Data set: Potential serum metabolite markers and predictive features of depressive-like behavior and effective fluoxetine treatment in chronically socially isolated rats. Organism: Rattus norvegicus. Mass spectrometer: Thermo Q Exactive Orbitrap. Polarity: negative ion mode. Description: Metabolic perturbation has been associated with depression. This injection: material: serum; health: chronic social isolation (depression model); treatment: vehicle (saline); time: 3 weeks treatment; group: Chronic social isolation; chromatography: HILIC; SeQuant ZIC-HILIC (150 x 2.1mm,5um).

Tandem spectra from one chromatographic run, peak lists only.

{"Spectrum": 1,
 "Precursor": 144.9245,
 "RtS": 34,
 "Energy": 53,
 "Mz": [66.2217, 66.5701, 70.5844, 78.6773, 91.9749, 115.9220],
 "height": [81, 71, 65, 69, 72, 100]}

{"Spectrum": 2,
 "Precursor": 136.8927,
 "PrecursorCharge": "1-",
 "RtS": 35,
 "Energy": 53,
 "Mz": [51.8998, 118.9148, 136.8936],
 "height": [36, 45, 100]}

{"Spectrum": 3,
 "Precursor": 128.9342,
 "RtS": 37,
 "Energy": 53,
 "Mz": [79.5439, 84.9435, 89.7571, 90.1536, 93.6407, 95.6233, 108.7383],
 "height": [84, 100, 88, 71, 94, 86, 89]}

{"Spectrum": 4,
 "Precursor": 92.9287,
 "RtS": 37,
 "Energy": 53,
 "Mz": [65.0146, 68.9984],
 "height": [100, 97]}

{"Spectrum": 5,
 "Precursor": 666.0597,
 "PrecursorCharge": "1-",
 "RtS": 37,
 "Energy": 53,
 "Mz": [80.8820, 99.9267, 167.7933, 172.0581, 184.0410, 221.0623, 301.9934, 326.9373, 396.0570, 471.7486, 557.3554, 666.0625],
 "height": [27, 63, 24, 31, 55, 37, 32, 30, 30, 32, 33, 100]}

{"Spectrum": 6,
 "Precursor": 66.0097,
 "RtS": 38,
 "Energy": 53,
 "Mz": [50.6990, 56.7179, 57.8006, 59.7590, 60.5091, 66.0097],
 "height": [5, 5, 6, 5, 6, 100]}

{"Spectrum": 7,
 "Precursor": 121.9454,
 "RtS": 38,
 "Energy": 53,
 "Mz": [51.9203, 56.8678, 57.3483, 61.9882, 71.0911, 76.5085, 80.6517, 81.2686, 116.4908],
 "height": [10, 12, 13, 100, 12, 11, 13, 14, 13]}

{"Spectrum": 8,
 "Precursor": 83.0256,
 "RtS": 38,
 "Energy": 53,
 "Mz": [60.6133, 65.4374, 67.5304, 83.0254],
 "height": [45, 53, 47, 100]}

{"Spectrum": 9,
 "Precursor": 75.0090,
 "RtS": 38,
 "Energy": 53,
 "Mz": [75.0091],
 "height": [100]}

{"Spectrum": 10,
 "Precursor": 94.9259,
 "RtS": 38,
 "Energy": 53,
 "Mz": [50.9097, 51.0786, 52.9192, 56.0833, 57.9897, 59.0687, 64.0629, 66.0396, 69.0242, 70.0498, 71.9516, 79.0870, 79.8819, 83.0927, 88.0211, 90.0609],
 "height": [67, 88, 73, 60, 71, 64, 75, 73, 91, 67, 69, 88, 73, 94, 70, 100]}

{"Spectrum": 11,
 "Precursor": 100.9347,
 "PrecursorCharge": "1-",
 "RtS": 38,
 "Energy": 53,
 "Mz": [51.3942, 55.0852, 56.3650, 73.1221, 79.6109],
 "height": [75, 78, 81, 100, 97]}

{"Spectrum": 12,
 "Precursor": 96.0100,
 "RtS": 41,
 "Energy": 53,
 "Mz": [50.0033, 68.0143, 78.9945, 84.9442],
 "height": [44, 100, 30, 32]}

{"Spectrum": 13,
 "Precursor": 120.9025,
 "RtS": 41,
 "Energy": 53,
 "Mz": [68.8894, 91.9729, 91.9781],
 "height": [35, 100, 38]}

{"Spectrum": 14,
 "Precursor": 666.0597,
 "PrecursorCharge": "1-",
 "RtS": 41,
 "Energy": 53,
 "Mz": [91.9736, 126.9577, 184.7987, 206.1622, 286.3186, 322.7793, 425.1382],
 "height": [100, 65, 67, 82, 80, 73, 73]}

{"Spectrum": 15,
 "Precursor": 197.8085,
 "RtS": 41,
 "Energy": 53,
 "Mz": [63.0883, 80.7667, 120.6309, 157.4522, 162.8404, 182.8587],
 "height": [39, 39, 45, 44, 100, 48]}

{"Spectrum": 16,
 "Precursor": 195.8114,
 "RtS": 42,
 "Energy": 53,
 "Mz": [58.8886, 62.7721, 64.8195, 67.4880, 75.3695, 104.7099, 110.9816, 125.4267, 158.5010, 160.8434],
 "height": [28, 27, 25, 31, 26, 27, 31, 31, 31, 100]}

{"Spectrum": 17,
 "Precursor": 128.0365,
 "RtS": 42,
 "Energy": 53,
 "Mz": [77.5242, 108.5031],
 "height": [100, 100]}

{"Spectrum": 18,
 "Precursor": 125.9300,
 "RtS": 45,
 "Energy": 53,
 "Mz": [76.6362, 79.1650, 91.9727, 91.9775, 118.9889],
 "height": [72, 73, 100, 74, 80]}

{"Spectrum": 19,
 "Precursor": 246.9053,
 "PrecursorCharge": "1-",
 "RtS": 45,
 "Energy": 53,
 "Mz": [62.8646, 70.3672, 77.8175, 108.6555, 130.7211, 153.1722, 246.9055],
 "height": [3, 3, 3, 3, 3, 4, 100]}

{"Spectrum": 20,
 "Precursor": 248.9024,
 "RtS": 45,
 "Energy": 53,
 "Mz": [87.9396, 91.9725, 169.0874, 248.9032],
 "height": [15, 24, 30, 100]}

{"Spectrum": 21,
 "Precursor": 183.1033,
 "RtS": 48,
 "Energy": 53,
 "Mz": [50.7720, 50.9078, 52.7720, 57.7232, 59.9540, 60.5806, 73.6338, 77.2950, 91.9746, 102.7865],
 "height": [56, 72, 70, 70, 63, 68, 68, 76, 100, 77]}

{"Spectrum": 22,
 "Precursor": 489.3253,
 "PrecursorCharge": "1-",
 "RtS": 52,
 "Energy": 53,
 "Mz": [79.9576, 91.9761, 95.9532, 96.9611, 166.1661, 217.9843, 366.1859],
 "height": [26, 6, 13, 100, 3, 3, 3]}

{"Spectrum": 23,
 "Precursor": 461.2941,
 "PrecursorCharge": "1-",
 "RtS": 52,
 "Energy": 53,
 "Mz": [79.9576, 95.9531, 96.9610, 381.3380, 461.2949],
 "height": [24, 11, 100, 4, 28]}

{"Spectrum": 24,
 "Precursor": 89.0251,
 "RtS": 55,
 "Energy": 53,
 "Mz": [71.0136, 76.9076, 79.1007, 87.0090, 89.0250],
 "height": [2, 2, 1, 2, 100]}

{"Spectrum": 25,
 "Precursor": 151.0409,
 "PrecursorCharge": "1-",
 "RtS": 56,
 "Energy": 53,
 "Mz": [50.9300, 71.9626, 84.0964, 91.9729, 92.0280, 93.0310, 95.0148, 96.0181, 106.9580, 108.0228, 109.0263, 120.0184, 124.1150, 136.0181, 137.0213],
 "height": [8, 7, 8, 10, 12, 39, 27, 25, 8, 18, 44, 8, 9, 20, 100]}

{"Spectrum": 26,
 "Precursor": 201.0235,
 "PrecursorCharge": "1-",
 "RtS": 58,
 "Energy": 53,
 "Mz": [79.9577, 80.9655, 106.0437, 121.0673, 201.0236],
 "height": [35, 3, 25, 100, 48]}

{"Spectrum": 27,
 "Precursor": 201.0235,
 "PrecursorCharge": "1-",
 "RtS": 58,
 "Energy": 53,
 "Mz": [79.9577, 80.9573, 80.9658, 106.0437, 107.0470, 109.0265, 121.0673, 122.0707],
 "height": [38, 4, 3, 6, 23, 2, 9, 100]}

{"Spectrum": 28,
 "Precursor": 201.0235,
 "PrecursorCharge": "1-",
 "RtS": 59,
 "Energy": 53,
 "Mz": [79.9577, 81.9536, 81.9626, 106.0437, 108.0232, 121.0673, 123.0734],
 "height": [3, 33, 4, 28, 3, 100, 8]}

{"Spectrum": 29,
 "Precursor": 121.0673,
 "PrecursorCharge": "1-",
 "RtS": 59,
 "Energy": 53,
 "Mz": [56.0555, 91.9738, 106.0436, 108.0229, 121.0672],
 "height": [1, 2, 27, 7, 100]}

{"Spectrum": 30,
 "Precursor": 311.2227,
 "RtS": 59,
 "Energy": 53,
 "Mz": [79.9577, 119.0516, 133.0672, 170.0056, 183.0129, 184.0208, 195.0130, 197.0285, 216.0108, 249.2225, 311.2215],
 "height": [42, 60, 10, 3, 100, 7, 2, 18, 3, 7, 16]}

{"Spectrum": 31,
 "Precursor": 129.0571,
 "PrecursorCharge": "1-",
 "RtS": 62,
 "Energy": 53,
 "Mz": [74.0430, 84.9435, 85.0300, 91.9744, 99.9269, 116.9917, 129.0572],
 "height": [5, 11, 7, 6, 6, 6, 100]}

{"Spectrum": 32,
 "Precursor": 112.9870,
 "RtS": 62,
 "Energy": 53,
 "Mz": [68.9958, 112.9872],
 "height": [100, 5]}

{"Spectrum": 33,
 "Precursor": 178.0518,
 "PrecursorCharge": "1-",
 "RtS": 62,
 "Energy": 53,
 "Mz": [68.0590, 76.9437, 91.9736, 110.9547, 132.0465, 134.0624, 160.0761, 175.8285, 178.0519],
 "height": [4, 4, 4, 3, 6, 87, 3, 4, 100]}

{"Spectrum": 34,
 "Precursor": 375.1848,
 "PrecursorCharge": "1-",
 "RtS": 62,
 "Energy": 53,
 "Mz": [63.9624, 78.9592, 79.9576, 80.9656, 91.9771, 96.9609, 160.1447, 160.9067, 283.0533, 339.3741, 375.1853],
 "height": [28, 8, 100, 8, 7, 4, 4, 4, 4, 4, 30]}

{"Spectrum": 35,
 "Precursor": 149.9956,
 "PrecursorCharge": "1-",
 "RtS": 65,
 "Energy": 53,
 "Mz": [51.9514, 56.9318, 106.0059, 122.0016, 149.9956],
 "height": [17, 15, 91, 21, 100]}

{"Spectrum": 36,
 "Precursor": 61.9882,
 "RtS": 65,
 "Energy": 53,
 "Mz": [61.9882],
 "height": [100]}

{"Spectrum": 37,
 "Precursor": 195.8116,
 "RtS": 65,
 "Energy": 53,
 "Mz": [55.8317, 57.4748, 91.9750, 160.8431, 195.8116],
 "height": [7, 7, 9, 100, 26]}

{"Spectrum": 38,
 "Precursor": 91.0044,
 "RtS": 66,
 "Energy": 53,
 "Mz": [51.3178, 59.7924, 65.3390, 72.6862],
 "height": [89, 83, 89, 100]}

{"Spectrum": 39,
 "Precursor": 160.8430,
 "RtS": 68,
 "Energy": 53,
 "Mz": [52.2110, 58.1452, 59.7976, 62.7900, 105.7047, 150.9438],
 "height": [88, 87, 82, 70, 100, 98]}

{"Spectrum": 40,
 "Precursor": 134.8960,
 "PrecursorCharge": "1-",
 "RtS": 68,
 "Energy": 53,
 "Mz": [77.0606, 99.9269, 117.0002, 122.0172, 134.8960],
 "height": [9, 66, 9, 11, 100]}

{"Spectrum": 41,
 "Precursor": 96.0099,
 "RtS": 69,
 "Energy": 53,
 "Mz": [50.0032, 68.0142, 70.9832, 78.9435, 96.0100],
 "height": [55, 100, 13, 11, 34]}

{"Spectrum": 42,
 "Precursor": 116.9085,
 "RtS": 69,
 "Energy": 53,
 "Mz": [59.6799, 73.0297, 88.4567, 99.9268, 115.3294],
 "height": [7, 10, 8, 100, 9]}

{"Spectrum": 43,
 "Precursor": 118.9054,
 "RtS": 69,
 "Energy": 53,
 "Mz": [53.7709, 72.0988, 75.1532, 77.7799, 97.6689, 100.4399, 111.7093, 117.1160],
 "height": [77, 86, 77, 75, 84, 86, 100, 75]}

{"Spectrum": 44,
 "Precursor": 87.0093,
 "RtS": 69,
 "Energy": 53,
 "Mz": [59.7547, 63.1891, 67.1687],
 "height": [72, 90, 100]}

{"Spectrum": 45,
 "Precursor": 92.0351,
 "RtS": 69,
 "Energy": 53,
 "Mz": [56.8617, 57.1697, 64.1777, 68.4863, 81.9688, 92.0352],
 "height": [29, 27, 47, 31, 31, 100]}

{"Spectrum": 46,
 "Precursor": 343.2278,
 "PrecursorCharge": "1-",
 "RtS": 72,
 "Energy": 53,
 "Mz": [62.0002, 63.9384, 63.9965, 145.1429, 238.9661, 308.7180],
 "height": [89, 83, 97, 100, 93, 100]}

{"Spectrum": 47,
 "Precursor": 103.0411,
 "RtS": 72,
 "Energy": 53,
 "Mz": [50.8321, 52.8256, 54.2998, 56.5527, 59.0137, 66.6161, 72.7241, 73.0297, 78.2185, 103.0413],
 "height": [44, 55, 55, 55, 89, 53, 49, 100, 67, 71]}

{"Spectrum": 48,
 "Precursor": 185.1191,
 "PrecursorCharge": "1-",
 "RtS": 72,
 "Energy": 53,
 "Mz": [51.0449, 85.0665, 86.0697, 99.9236, 108.8593, 114.1018, 123.0634, 142.1330],
 "height": [13, 32, 19, 18, 20, 44, 14, 100]}

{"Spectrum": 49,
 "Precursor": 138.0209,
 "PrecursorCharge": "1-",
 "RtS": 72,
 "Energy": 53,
 "Mz": [55.0971, 59.1410, 65.2825, 72.7750, 83.3674, 108.0228, 114.5375, 138.0210],
 "height": [6, 5, 6, 6, 7, 73, 5, 100]}

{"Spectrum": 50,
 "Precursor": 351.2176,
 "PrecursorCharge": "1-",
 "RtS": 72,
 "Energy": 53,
 "Mz": [50.2180, 50.5092, 71.0777, 73.1231, 77.4187, 81.6241, 92.9160, 105.6241, 135.3870, 170.7554, 199.5185, 212.4479, 351.2167],
 "height": [27, 31, 27, 30, 26, 31, 28, 31, 30, 32, 35, 32, 100]}

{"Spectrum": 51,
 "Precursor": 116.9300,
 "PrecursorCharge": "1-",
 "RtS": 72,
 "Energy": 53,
 "Mz": [61.6458, 65.2796, 66.1912, 91.9729, 99.9268, 106.2117, 109.2134, 116.9301],
 "height": [11, 9, 9, 14, 100, 10, 11, 80]}
